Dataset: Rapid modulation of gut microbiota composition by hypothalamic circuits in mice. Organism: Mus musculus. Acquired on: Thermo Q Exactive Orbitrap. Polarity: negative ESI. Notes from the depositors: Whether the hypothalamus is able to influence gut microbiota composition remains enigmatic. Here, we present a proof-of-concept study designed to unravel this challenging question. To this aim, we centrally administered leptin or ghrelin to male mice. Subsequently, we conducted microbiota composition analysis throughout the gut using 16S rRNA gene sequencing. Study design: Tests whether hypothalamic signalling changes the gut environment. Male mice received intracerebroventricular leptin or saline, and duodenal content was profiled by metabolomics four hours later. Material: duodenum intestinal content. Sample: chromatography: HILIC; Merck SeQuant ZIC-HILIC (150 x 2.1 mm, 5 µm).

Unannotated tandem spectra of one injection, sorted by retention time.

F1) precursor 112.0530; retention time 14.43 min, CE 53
ProductMz | intensity
:--- | :---
112.053 | 100
77.986 | 3
67.198 | 3
102.672 | 3
59.957 | 3
68.660 | 2
84.666 | 2

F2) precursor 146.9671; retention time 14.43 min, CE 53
ProductMz | intensity
:--- | :---
61.988 | 100

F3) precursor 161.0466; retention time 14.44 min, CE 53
ProductMz | intensity
:--- | :---
73.030 | 100
64.750 | 54
152.498 | 53
62.903 | 50
80.806 | 47
88.737 | 47
81.592 | 44
50.773 | 39

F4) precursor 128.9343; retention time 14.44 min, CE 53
ProductMz | intensity
:--- | :---
84.944 | 100
118.121 | 18

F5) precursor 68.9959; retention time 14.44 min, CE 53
ProductMz | intensity
:--- | :---
68.370 | 100

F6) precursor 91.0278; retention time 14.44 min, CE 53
ProductMz | intensity
:--- | :---
76.815 | 100
82.098 | 98
63.924 | 87
74.204 | 84

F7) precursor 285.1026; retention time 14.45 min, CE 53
ProductMz | intensity
:--- | :---
285.102 | 100
66.069 | 50
143.947 | 48
74.051 | 41

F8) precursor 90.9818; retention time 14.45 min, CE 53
ProductMz | intensity
:--- | :---
60.369 | 100
56.398 | 100
70.648 | 99
67.717 | 97
54.254 | 90
60.332 | 90

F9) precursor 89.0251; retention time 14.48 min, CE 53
ProductMz | intensity
:--- | :---
89.025 | 100
87.010 | 3
72.785 | 2
57.148 | 2
74.391 | 2

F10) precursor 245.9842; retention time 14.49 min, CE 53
ProductMz | intensity
:--- | :---
61.988 | 100
91.990 | 6

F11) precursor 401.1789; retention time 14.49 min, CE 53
ProductMz | intensity
:--- | :---
61.989 | 100
84.906 | 48
50.982 | 47
54.072 | 44
67.084 | 37

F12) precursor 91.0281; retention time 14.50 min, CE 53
ProductMz | intensity
:--- | :---
62.420 | 100
68.447 | 94
67.002 | 90
58.462 | 89
61.669 | 89
70.643 | 89
75.317 | 86
